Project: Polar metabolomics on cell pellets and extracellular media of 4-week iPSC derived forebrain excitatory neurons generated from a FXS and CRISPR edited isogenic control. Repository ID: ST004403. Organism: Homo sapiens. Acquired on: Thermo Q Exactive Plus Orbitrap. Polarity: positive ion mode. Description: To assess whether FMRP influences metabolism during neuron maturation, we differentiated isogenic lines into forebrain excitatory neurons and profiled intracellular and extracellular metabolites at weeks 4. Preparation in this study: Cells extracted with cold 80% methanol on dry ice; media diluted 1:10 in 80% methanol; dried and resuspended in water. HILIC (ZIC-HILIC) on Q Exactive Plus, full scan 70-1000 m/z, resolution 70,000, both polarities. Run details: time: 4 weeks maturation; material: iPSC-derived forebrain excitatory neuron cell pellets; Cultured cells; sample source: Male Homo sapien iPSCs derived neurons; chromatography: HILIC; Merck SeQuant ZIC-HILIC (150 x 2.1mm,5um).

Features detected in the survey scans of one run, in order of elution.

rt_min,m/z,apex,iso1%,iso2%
1.98,297.082,5.6e5,-,-
1.98,772.582,4.2e5,-,-
1.98,84.396,4.1e5,-,-
1.98,87.400,4.0e5,-,-
1.98,761.200,3.9e5,71,-
1.98,190.071,3.6e5,-,-
1.98,480.157,3.5e5,-,-
1.98,766.573,3.4e5,-,-
1.98,519.139,2.9e5,-,-
1.98,86.952,2.8e5,-,-
1.98,87.176,2.8e5,-,-
1.98,90.066,2.6e5,-,-
1.98,520.140,2.2e5,-,-
1.98,84.061,2.2e5,-,-
1.98,281.050,2.0e5,-,-
1.98,729.561,2.0e5,-,-
1.98,837.219,1.2e5,-,-
2.00,444.332,9.5e5,26,-
2.00,84.285,9.2e5,-,-
2.00,702.507,7.8e5,48,-
2.00,84.620,7.7e5,-,-
2.00,81.506,7.2e5,-,-
2.00,718.574,6.3e5,-,-
2.00,81.170,6.2e5,-,-
2.00,744.589,5.4e5,-,-
2.00,716.523,5.4e5,42,-
2.00,81.393,4.5e5,-,-
2.00,294.206,4.4e5,-,-
2.00,719.541,4.1e5,-,-
2.00,386.196,3.9e5,-,-
2.00,488.358,3.9e5,-,-
2.00,774.599,3.7e5,-,-
2.00,78.504,3.7e5,-,-
2.00,293.191,3.6e5,-,-
2.00,341.174,3.6e5,-,-
2.00,344.243,3.5e5,-,-
2.00,309.206,3.4e5,-,-
2.00,81.282,2.7e5,-,-
2.00,84.284,2.7e5,-,-
2.00,255.195,2.7e5,-,-
2.00,125.000,2.4e5,-,-
2.00,382.168,2.4e5,-,-
2.00,352.157,2.3e5,-,-
2.03,269.175,8.9e5,-,-
2.03,369.351,7.5e5,-,-
2.03,678.507,7.3e5,-,-
2.03,330.227,5.1e5,-,-
2.03,449.312,5.0e5,-,-
2.03,449.348,4.6e5,-,-
2.03,716.558,4.3e5,53,-
2.03,267.195,3.5e5,-,-
2.03,221.117,3.2e5,-,-
2.03,796.620,2.4e5,-,-
2.03,383.279,2.3e5,-,-
2.03,464.131,2.2e5,-,-
2.03,78.280,1.9e5,-,-
2.05,400.233,9.5e5,-,-
2.05,281.102,8.5e5,-,-
2.05,746.605,8.2e5,49,-
2.05,421.317,7.6e5,-,-
2.05,320.131,7.2e5,-,-
2.05,318.191,7.2e5,-,-
2.05,295.190,5.5e5,-,-
2.05,358.222,5.0e5,-,-
2.05,325.201,4.4e5,-,-
2.05,346.222,4.1e5,-,-
2.05,378.212,3.9e5,-,-
2.05,286.201,3.6e5,-,-
2.05,237.185,3.4e5,-,-
2.05,540.161,3.2e5,-,-
2.05,386.254,3.2e5,-,-
2.05,520.509,3.1e5,-,-
2.05,297.242,3.1e5,-,-
2.05,93.070,2.7e5,-,-
2.05,341.196,2.0e5,-,-
2.08,413.176,7.7e5,-,-
2.08,508.180,7.5e5,-,-
2.08,237.112,6.7e5,-,-
2.08,385.164,6.4e5,-,-
2.08,338.142,5.7e5,-,-
2.08,460.269,5.5e5,-,-
2.08,132.081,5.1e5,-,-
2.08,474.248,5.0e5,-,-
2.08,119.086,5.0e5,-,-
2.08,147.065,4.8e5,-,-
2.08,167.107,4.5e5,-,-
2.08,84.507,4.3e5,-,-
2.08,295.226,4.2e5,-,-
2.08,311.185,3.8e5,-,-
2.08,334.186,3.8e5,-,-
2.08,258.170,3.7e5,-,-
2.08,376.234,3.6e5,-,-
2.08,392.228,3.4e5,-,-
2.08,737.578,3.3e5,-,-
2.08,719.577,3.0e5,-,-
2.08,770.604,2.9e5,-,-
2.08,429.206,2.8e5,-,-
2.08,81.730,2.7e5,-,-
2.08,265.143,2.7e5,-,-
2.08,129.055,2.7e5,-,-
2.08,357.169,2.5e5,-,-
2.08,281.175,2.5e5,-,-
2.08,328.212,2.3e5,-,-
2.10,111.081,9.6e5,-,-
2.10,121.101,9.5e5,-,-
2.10,249.112,9.2e5,-,-
2.10,265.107,8.8e5,-,-
2.10,211.133,8.6e5,-,-
2.10,320.207,8.5e5,-,-
2.10,729.590,7.0e5,46,-
2.10,99.044,6.4e5,-,-
2.10,99.081,6.3e5,-,-
2.10,209.154,6.2e5,-,-
2.10,181.122,6.1e5,-,-
2.10,107.086,5.9e5,-,-
2.10,81.618,5.8e5,-,-
2.10,139.075,5.5e5,-,-
2.10,227.128,5.4e5,-,-
2.10,209.060,5.3e5,-,-
2.10,125.096,5.1e5,-,-
2.10,332.207,5.0e5,-,-
2.10,109.065,5.0e5,-,-
2.10,239.164,4.9e5,-,-
2.10,163.075,4.7e5,-,-
2.10,177.091,4.6e5,-,-
2.10,362.217,4.5e5,-,-
2.10,193.122,4.5e5,-,-
2.10,225.149,4.4e5,-,-
2.10,360.238,4.4e5,-,-
2.10,135.117,4.0e5,-,-
2.10,239.128,3.8e5,-,-
2.10,292.136,3.8e5,-,-
2.10,700.526,3.7e5,-,-
2.10,197.117,3.6e5,-,-
2.10,213.149,3.5e5,-,-
2.10,244.154,3.3e5,-,-
2.10,149.133,3.2e5,-,-
2.10,701.559,3.1e5,-,-
2.10,171.102,3.1e5,-,-
2.10,679.510,3.0e5,-,-
2.10,794.605,3.0e5,-,-
2.10,135.081,2.9e5,-,-
2.10,485.358,2.9e5,-,-
2.10,197.154,2.9e5,-,-
2.10,271.154,2.8e5,-,-
2.10,279.195,2.8e5,-,-
2.10,265.180,2.7e5,-,-
2.10,133.101,2.7e5,-,-
2.10,165.127,2.7e5,-,-
2.10,464.228,2.4e5,-,-
2.10,213.112,2.3e5,-,-
2.10,318.227,2.3e5,-,-
2.10,293.175,1.9e5,-,-
2.12,95.086,9.2e5,-,-
2.12,718.537,8.6e5,-,-
2.12,272.186,7.8e5,-,-
2.12,755.577,7.2e5,-,-
2.12,324.163,6.8e5,-,-
2.12,237.133,6.7e5,-,-
2.12,419.170,6.3e5,-,-
2.12,300.217,5.3e5,-,-
2.12,253.180,5.2e5,-,-
2.12,720.552,5.0e5,-,-
2.12,251.164,4.8e5,-,-
2.12,153.091,4.7e5,-,-
2.12,728.557,4.3e5,-,-
2.12,237.149,4.3e5,-,-
2.12,223.133,4.2e5,-,-
2.12,797.588,4.1e5,-,-
2.12,474.327,3.7e5,-,-
2.12,98.985,3.6e5,-,-
2.12,179.143,3.4e5,-,-
2.12,207.138,3.0e5,-,-
2.12,294.152,3.0e5,-,-
2.12,745.592,2.8e5,-,-
2.12,85.065,2.7e5,-,-
2.12,157.086,2.6e5,-,-
2.15,269.138,9.4e5,-,-
2.15,210.170,9.2e5,-,-
2.15,261.110,7.0e5,-,-
2.15,285.204,6.6e5,-,-
2.15,274.165,6.4e5,-,-
2.15,675.543,6.3e5,-,-
2.15,71.051,5.4e5,-,-
2.15,720.588,4.8e5,-,-
2.15,748.582,4.6e5,-,-
2.15,742.573,4.5e5,-,-
2.15,253.143,3.9e5,-,-
2.15,285.170,3.8e5,-,-
2.15,241.143,3.5e5,-,-
2.15,185.117,3.3e5,-,-
2.15,191.107,3.2e5,-,-
2.15,304.212,3.2e5,-,-
2.15,445.233,3.1e5,-,-
2.15,195.102,3.0e5,-,-
2.15,815.631,2.7e5,-,-
2.15,781.593,2.7e5,-,-
2.15,117.102,2.6e5,-,-
2.15,276.180,2.4e5,-,-
2.15,388.269,1.8e5,-,-
2.17,193.144,9.3e5,-,-
2.17,113.060,9.1e5,-,-
2.17,205.155,7.7e5,-,-
2.17,123.117,7.7e5,-,-
2.17,115.076,7.3e5,-,-
2.17,139.112,6.3e5,-,-
2.17,183.102,6.1e5,-,-
2.17,310.147,5.8e5,-,-
2.17,386.274,5.6e5,-,-
2.17,179.128,5.6e5,-,-
2.17,771.572,5.4e5,-,-
2.17,430.301,5.4e5,-,-
2.17,188.128,5.4e5,-,-
2.17,348.238,4.5e5,-,-
2.17,288.180,4.3e5,-,-
2.17,492.125,4.0e5,-,-
2.17,372.217,3.9e5,-,-
2.17,798.598,3.8e5,-,-
2.17,140.011,3.6e5,-,-
2.17,151.112,3.5e5,-,-
2.17,768.589,3.4e5,-,-
2.17,211.169,3.2e5,-,-
2.17,235.133,2.7e5,-,-
2.17,207.101,2.3e5,-,-
2.17,175.112,2.2e5,-,-
2.19,165.091,9.2e5,-,-
2.19,759.222,8.5e5,73,-
2.19,161.129,8.0e5,-,-
2.19,796.584,7.2e5,-,-
2.19,137.096,6.3e5,-,-
2.19,279.093,6.1e5,-,-
2.19,813.683,6.0e5,-,-
2.19,251.128,6.0e5,-,-
2.19,524.372,6.0e5,-,-
2.19,267.159,5.2e5,-,-
2.19,833.241,4.2e5,-,-
2.19,298.222,3.4e5,-,-
2.19,296.131,3.4e5,-,-
2.19,366.248,3.2e5,-,-
2.19,209.117,3.2e5,-,-
2.19,169.122,3.2e5,-,-
2.19,246.170,2.8e5,-,-
2.19,340.158,2.7e5,-,-
2.19,378.248,2.4e5,-,-
2.22,169.086,6.9e5,-,-
2.22,155.107,6.4e5,-,-
2.22,336.202,6.3e5,-,-
2.22,416.285,6.2e5,-,-
2.22,252.105,6.1e5,-,-
2.22,101.060,5.4e5,-,-
2.22,522.355,5.0e5,-,-
2.22,460.311,3.9e5,-,-
2.22,81.070,3.6e5,-,-
2.22,306.191,3.4e5,-,-
2.22,290.160,3.3e5,-,-
2.22,219.174,3.1e5,-,-
2.22,131.070,3.1e5,-,-
2.22,292.175,2.5e5,-,-
2.22,260.149,2.4e5,-,-
2.22,191.143,2.0e5,-,-
2.24,372.259,7.0e5,-,-
2.24,141.091,5.6e5,-,-
2.24,282.116,3.8e5,-,-
2.24,364.233,3.5e5,-,-
2.24,382.243,2.4e5,-,-
2.24,782.604,2.1e5,-,-
2.27,334.237,6.1e5,-,-
2.27,159.117,5.1e5,-,-
2.27,402.269,3.4e5,-,-
2.27,520.334,3.2e5,-,-
2.27,336.238,2.5e5,-,-
2.29,520.509,7.4e5,-,-
2.29,494.324,6.2e5,38,-
2.29,352.233,5.7e5,-,-
2.29,230.248,5.6e5,-,-
2.29,360.201,3.4e5,-,-
2.29,180.102,3.3e5,-,-
2.29,220.133,3.1e5,-,-
2.29,180.110,2.0e5,-,-
2.31,432.280,7.2e5,-,-
2.31,358.243,6.7e5,-,-
2.31,314.217,5.6e5,-,-
2.31,476.306,5.2e5,-,-
2.31,832.240,4.9e5,-,-
2.31,468.308,4.6e5,-,-
2.31,814.686,3.5e5,-,-
2.31,262.165,3.4e5,-,-
2.31,198.185,3.2e5,-,-
2.31,147.080,2.9e5,-,-
2.31,237.196,2.5e5,-,-
2.31,225.149,2.3e5,-,-
2.31,145.101,2.2e5,-,-
2.34,343.295,6.4e5,-,-
2.34,297.191,3.8e5,-,-
2.34,761.221,2.8e5,-,-
2.34,125.060,2.5e5,-,-
2.34,225.112,1.9e5,-,-
2.36,309.148,5.1e5,-,-
2.36,417.154,4.4e5,-,-
2.36,834.239,3.5e5,46,-
2.36,301.285,3.1e5,-,-
2.36,209.154,2.8e5,-,-
2.36,215.128,2.5e5,-,-
2.36,216.196,2.3e5,-,-
2.36,462.212,2.3e5,-,-
2.36,171.186,2.2e5,-,-
2.36,111.044,1.9e5,-,-
2.39,144.102,5.9e5,-,-
2.39,212.164,5.6e5,-,-
2.39,221.170,3.5e5,-,-
2.39,121.086,3.3e5,-,-
2.39,245.186,2.8e5,-,-
2.39,434.181,2.7e5,-,-
2.39,213.112,2.6e5,-,-
2.39,327.201,2.6e5,-,-
2.39,214.180,1.7e5,-,-
2.41,174.112,8.6e5,-,-
2.41,239.139,8.0e5,-,-
2.41,544.232,7.6e5,-,-
2.41,86.061,6.6e5,-,-
2.41,100.076,6.6e5,-,-
2.41,186.113,6.2e5,-,-
2.41,231.170,5.3e5,-,-
2.41,524.206,4.4e5,-,-
2.41,240.143,3.3e5,-,-
2.41,198.149,3.2e5,-,-
2.41,172.133,3.1e5,-,-
2.41,514.250,2.9e5,63,-
2.41,368.229,2.8e5,-,-
2.41,230.175,2.7e5,-,-
2.41,117.102,2.5e5,-,-
2.41,542.217,2.5e5,-,-
2.41,218.139,2.3e5,-,-
2.41,122.097,2.1e5,-,-
2.41,156.102,2.1e5,-,-
2.41,574.243,2.0e5,-,-
2.41,155.070,2.0e5,-,-
2.41,219.057,1.9e5,-,-
2.41,120.081,1.9e5,-,-
2.41,216.123,1.9e5,-,-
2.41,193.134,1.5e5,-,-
2.43,200.092,7.5e5,-,-
2.43,285.133,7.2e5,-,-
2.43,229.155,7.1e5,-,-
2.43,178.131,5.2e5,-,-
2.43,219.113,5.1e5,-,-
2.43,200.128,5.0e5,-,-
2.43,339.130,4.8e5,-,-
2.43,198.113,4.5e5,-,-
2.43,162.099,4.0e5,-,-
2.43,196.097,3.5e5,-,-
2.43,256.175,3.4e5,-,-
2.43,194.081,3.4e5,-,-
2.43,231.120,3.3e5,-,-
2.43,190.107,3.3e5,-,-
2.43,227.175,2.9e5,-,-
2.43,361.111,2.8e5,-,-
2.43,142.086,2.6e5,-,-
2.43,172.097,2.5e5,-,-
2.43,83.050,2.3e5,-,-
2.43,147.113,2.2e5,-,-
2.43,301.128,2.1e5,-,-
2.43,181.086,1.9e5,-,-
2.43,199.097,1.9e5,-,-
2.43,191.139,1.9e5,-,-
2.43,267.145,1.7e5,-,-
2.43,129.055,1.7e5,-,-
2.43,224.149,1.6e5,-,-
2.43,136.076,1.3e5,-,-
2.46,307.115,9.1e5,-,-
2.46,192.160,5.9e5,-,-
2.46,165.076,4.0e5,-,-
2.46,238.090,3.9e5,-,-
2.46,158.118,3.3e5,-,-
2.46,202.086,3.1e5,-,-
2.46,194.118,2.7e5,-,-
2.46,206.058,2.5e5,-,-
2.46,140.107,2.0e5,-,-
2.46,126.092,2.0e5,-,-
2.46,187.144,1.7e5,-,-
2.48,149.096,7.5e5,-,-
2.48,422.083,6.6e5,-,-
2.48,131.086,3.6e5,-,-
2.48,131.118,2.1e5,-,-
2.48,131.163,1.9e5,-,-
2.48,202.108,1.9e5,-,-
2.48,212.149,1.9e5,-,-
2.48,194.085,1.8e5,-,-
2.48,782.604,1.2e5,-,-
2.48,444.065,1.2e5,-,-
2.51,267.174,4.6e5,-,-
2.51,323.110,3.3e5,-,-
2.51,174.149,2.1e5,-,-
2.51,118.123,1.2e5,-,-
2.51,843.159,1.0e5,-,-
2.53,212.091,1.1e5,-,-
2.55,360.362,1.6e5,-,-
2.55,178.086,1.3e5,-,-
2.55,211.180,9.5e4,-,-
2.55,281.107,6.0e4,-,-
